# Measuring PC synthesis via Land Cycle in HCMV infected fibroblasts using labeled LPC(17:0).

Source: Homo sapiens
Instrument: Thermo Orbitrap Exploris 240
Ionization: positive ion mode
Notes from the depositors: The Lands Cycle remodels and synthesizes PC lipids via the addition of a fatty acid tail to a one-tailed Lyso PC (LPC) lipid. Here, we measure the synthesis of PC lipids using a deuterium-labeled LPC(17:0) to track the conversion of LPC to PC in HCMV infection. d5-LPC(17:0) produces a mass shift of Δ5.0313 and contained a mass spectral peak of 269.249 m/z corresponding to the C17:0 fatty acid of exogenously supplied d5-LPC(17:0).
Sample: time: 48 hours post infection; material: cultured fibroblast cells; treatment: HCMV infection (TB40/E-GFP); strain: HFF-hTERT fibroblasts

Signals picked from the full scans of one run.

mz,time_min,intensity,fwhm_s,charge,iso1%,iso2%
708.665,12.67,2.4e5,5,1,53,-
1038.941,12.67,2.2e5,12,1,95,-
959.802,12.67,1.4e5,7,1,78,-
1319.128,12.67,9.5e4,21,1,86,-
579.402,12.67,6.3e4,17,-,-,-
954.847,12.68,5.8e5,12,1,88,-
830.774,12.68,5.3e5,7,1,57,24
751.635,12.68,4.8e5,7,1,50,21
925.761,12.68,2.7e5,7,1,66,20
767.609,12.68,1.1e5,5,-,-,-
943.768,12.68,1.0e5,3,2,138,-
605.550,12.69,1.0e5,11,-,-,-
788.727,12.69,7.8e4,7,-,-,-
1980.836,12.71,6.9e5,3,1,142,96
740.727,12.71,6.9e5,5,1,51,12
1306.239,12.71,6.2e5,3,1,99,46
946.879,12.71,6.2e5,7,1,59,-
691.578,12.71,5.3e5,6,1,51,15
712.696,12.71,5.3e5,5,1,60,17
1407.359,12.71,4.8e5,4,1,128,58
1976.884,12.71,4.5e5,3,1,72,-
1344.195,12.71,2.3e5,4,1,81,-
1562.404,12.71,2.0e5,4,1,122,65
726.711,12.71,1.7e5,5,1,54,-
743.592,12.71,1.5e5,4,1,46,-
1065.881,12.71,1.4e5,5,1,101,-
1405.256,12.71,1.4e5,3,1,53,-
1394.347,12.71,1.3e5,3,-,-,-
1870.502,12.71,1.2e5,3,1,100,100
1366.316,12.71,1.2e5,3,-,-,-
1399.297,12.71,1.1e5,3,-,-,-
243.211,12.71,1.0e5,3,-,-,-
816.758,12.71,1.0e5,10,1,52,-
936.910,12.71,9.7e4,4,1,61,-
1024.925,12.71,9.2e4,10,-,-,-
1404.254,12.71,8.8e4,4,-,-,-
834.790,12.71,7.3e4,3,-,-,-
603.535,12.71,7.3e4,12,-,-,-
769.673,12.71,7.0e4,19,-,-,-
663.611,12.71,6.4e4,18,-,-,-
573.440,12.71,5.4e4,30,-,-,-
908.878,12.72,1.7e5,5,1,67,-
810.790,12.72,8.2e4,3,-,-,-
977.774,12.72,7.6e4,5,-,-,-
684.665,12.72,7.2e4,3,-,-,-
1004.863,12.74,1.1e5,10,1,57,-
866.816,12.75,4.0e5,6,1,69,16
951.913,12.75,1.3e5,8,-,-,-
1434.378,12.75,8.6e4,3,-,-,-
769.607,12.76,2.0e5,5,1,39,-
786.599,12.76,1.5e5,11,1,39,-
934.895,12.76,1.5e5,3,-,-,-
429.146,12.76,8.3e4,201,-,-,-
835.237,12.76,5.8e4,10,-,-,-
429.089,12.76,5.3e4,24,-,-,-
1375.297,12.78,7.0e5,3,1,96,52
717.594,12.78,6.3e5,5,1,57,12
738.712,12.78,6.1e5,5,1,59,-
980.863,12.78,3.7e5,23,1,61,-
935.802,12.78,3.6e5,12,1,66,-
942.847,12.78,3.5e5,8,1,65,-
723.675,12.78,3.5e5,4,1,43,-
752.727,12.78,2.6e5,8,1,62,-
1026.941,12.78,1.8e5,4,1,57,-
778.743,12.78,1.7e5,5,1,65,-
1000.925,12.78,1.7e5,15,-,-,-
710.680,12.78,1.6e5,4,-,-,-
1091.897,12.78,1.5e5,4,1,72,-
759.579,12.78,8.4e4,3,-,-,-
947.803,12.78,6.6e4,3,-,-,-
836.805,12.79,2.0e5,5,1,69,-
920.899,12.79,1.5e5,5,1,81,-
841.761,12.79,9.8e4,6,-,-,-
951.777,12.79,6.1e4,12,1,94,-
734.680,12.80,3.6e5,5,1,60,-
818.774,12.80,2.5e5,5,1,59,-
739.636,12.80,2.2e5,5,1,55,-
860.805,12.80,8.8e4,5,1,57,-
1064.957,12.80,8.4e4,9,1,89,-
884.805,12.80,7.9e4,7,1,66,-
892.831,12.82,6.0e5,8,1,57,15
910.821,12.82,7.5e4,8,1,76,-
937.809,12.82,7.4e4,10,-,-,-
968.899,12.82,5.4e4,4,-,-,-
856.789,12.83,5.1e5,5,1,75,25
777.651,12.83,4.2e5,5,1,55,19
976.926,12.83,3.2e5,7,1,80,24
897.788,12.83,1.1e5,7,-,-,-
793.625,12.83,9.2e4,4,1,62,-
843.777,12.83,7.2e4,4,-,-,-
788.616,12.85,3.5e5,3,-,-,-
814.743,12.85,8.5e4,3,-,-,-
288.922,12.85,5.8e4,59,-,-,-
689.620,12.86,2.5e5,6,1,42,-
1043.861,12.86,6.4e4,3,-,-,-
1017.951,12.86,5.8e4,11,-,-,-
862.821,12.87,1.9e5,5,1,53,-
946.915,12.87,1.9e5,6,1,58,-
1346.150,12.87,1.7e5,21,-,-,-
1944.522,12.87,1.0e5,3,1,73,83
867.776,12.87,9.9e4,6,-,-,-
968.863,12.87,9.5e4,18,1,65,-
994.915,12.87,6.0e4,7,-,-,-
764.727,12.89,1.7e5,6,1,64,-
980.777,12.89,1.0e5,3,2,149,-
749.690,12.89,6.6e4,5,-,-,-
918.847,12.90,3.2e5,8,1,59,-
743.610,12.90,2.4e5,5,1,57,-
792.758,12.90,2.2e5,6,1,58,-
992.842,12.90,6.8e4,5,-,-,-
923.803,12.90,5.8e4,9,1,78,-
1002.941,12.91,1.5e5,7,1,82,-
677.620,12.91,1.4e5,4,1,50,-
1351.106,12.91,5.5e4,13,-,-,-
428.176,12.93,5.4e4,22,-,-,-
1006.879,12.94,8.5e4,16,1,75,-
1349.170,12.94,5.5e4,27,-,-,-
885.787,12.95,5.6e5,5,1,71,22
950.910,12.95,3.1e5,6,1,73,24
922.878,12.95,2.0e5,5,1,68,-
901.761,12.95,1.3e5,5,1,71,-
882.806,12.95,1.1e5,4,1,66,-
937.897,12.95,9.3e4,7,-,-,-
803.666,12.95,7.9e4,5,1,72,-
579.534,12.95,5.2e4,3,-,-,-
798.711,12.97,1.8e5,5,1,80,-
998.909,12.97,6.3e4,10,1,70,-
1040.957,12.98,4.8e5,8,1,78,27
1345.147,12.98,2.0e5,25,-,-,-
961.818,12.98,1.9e5,8,1,69,26
1348.165,12.98,1.4e5,15,-,-,-
1429.240,12.98,7.5e4,17,1,99,96
713.648,12.98,6.5e4,28,-,-,-
703.636,12.98,6.4e4,4,-,-,-
1350.102,12.98,6.0e4,17,-,-,-
1352.115,12.98,5.6e4,16,-,-,-
593.466,12.98,5.4e4,7,-,-,-
794.774,13.00,3.1e5,4,1,51,-
780.758,13.00,6.1e4,5,-,-,-
855.740,13.00,5.3e4,36,-,-,-
715.636,13.01,3.8e5,4,1,62,16
710.680,13.01,2.9e5,5,1,52,-
381.298,13.01,5.5e4,56,-,-,-
976.925,13.02,4.9e5,6,1,78,24
982.879,13.02,3.9e5,21,1,72,-
948.894,13.02,3.6e5,6,1,64,-
1347.159,13.02,1.8e5,17,-,-,-
927.776,13.02,1.5e5,6,1,82,-
731.670,13.02,6.7e4,4,-,-,-
769.625,13.04,5.7e5,5,1,51,15
818.774,13.04,5.1e5,5,1,64,22
790.743,13.04,4.4e5,4,1,56,-
775.706,13.04,2.3e5,5,1,61,-
830.774,13.04,1.5e5,4,-,-,-
804.758,13.04,1.3e5,5,1,67,-
1485.318,13.04,7.4e4,3,-,-,-
762.712,13.04,7.0e4,3,-,-,-
1066.973,13.05,1.1e5,11,1,76,43
648.462,13.05,6.8e4,57,-,-,-
1017.787,13.06,1.5e5,5,2,140,-
878.728,13.06,5.9e4,79,-,-,-
987.834,13.08,5.8e4,10,1,71,-
490.316,13.08,5.3e4,45,-,-,-
974.910,13.09,1.9e5,7,-,-,-
736.696,13.09,1.2e5,6,1,61,-
741.652,13.09,1.1e5,6,1,67,-
441.298,13.09,7.2e4,81,-,-,-
937.818,13.11,3.3e5,7,1,67,28
944.863,13.11,1.9e5,14,1,74,-
1002.941,13.11,1.7e5,7,1,84,-
820.790,13.11,1.2e5,5,1,77,-
1028.957,13.11,1.1e5,13,1,77,-
953.792,13.11,8.0e4,7,-,-,-
1018.857,13.11,5.8e4,11,1,92,-
918.826,13.12,6.2e4,3,-,-,-
484.275,13.12,5.9e4,60,-,-,-
968.842,13.13,2.2e5,6,1,68,-
970.879,13.13,1.3e5,11,-,-,-
1052.936,13.13,1.2e5,5,1,88,-
894.847,13.13,1.2e5,12,1,59,-
922.914,13.13,9.4e4,5,1,76,-
838.821,13.13,8.4e4,5,-,-,-
839.825,13.13,7.5e4,4,-,-,-
973.797,13.13,7.2e4,4,-,-,-
1054.973,13.13,7.0e4,10,1,50,-
843.776,13.15,6.1e4,4,-,-,-
858.805,13.16,5.3e5,6,1,66,22
779.667,13.16,4.1e5,6,1,56,19
844.791,13.16,9.6e4,5,1,66,-
795.641,13.16,9.3e4,5,1,59,-
816.758,13.16,7.6e4,5,-,-,-
698.680,13.17,2.9e5,4,1,45,-
914.852,13.17,6.0e4,5,-,-,-
782.774,13.19,4.8e5,5,1,73,19
719.610,13.19,9.9e4,4,1,60,-
1008.894,13.19,8.6e4,12,1,77,-
768.759,13.19,7.3e4,4,-,-,-
994.857,13.20,6.2e5,5,1,71,35
1078.952,13.20,2.8e5,6,1,90,37
920.863,13.20,1.6e5,8,1,73,-
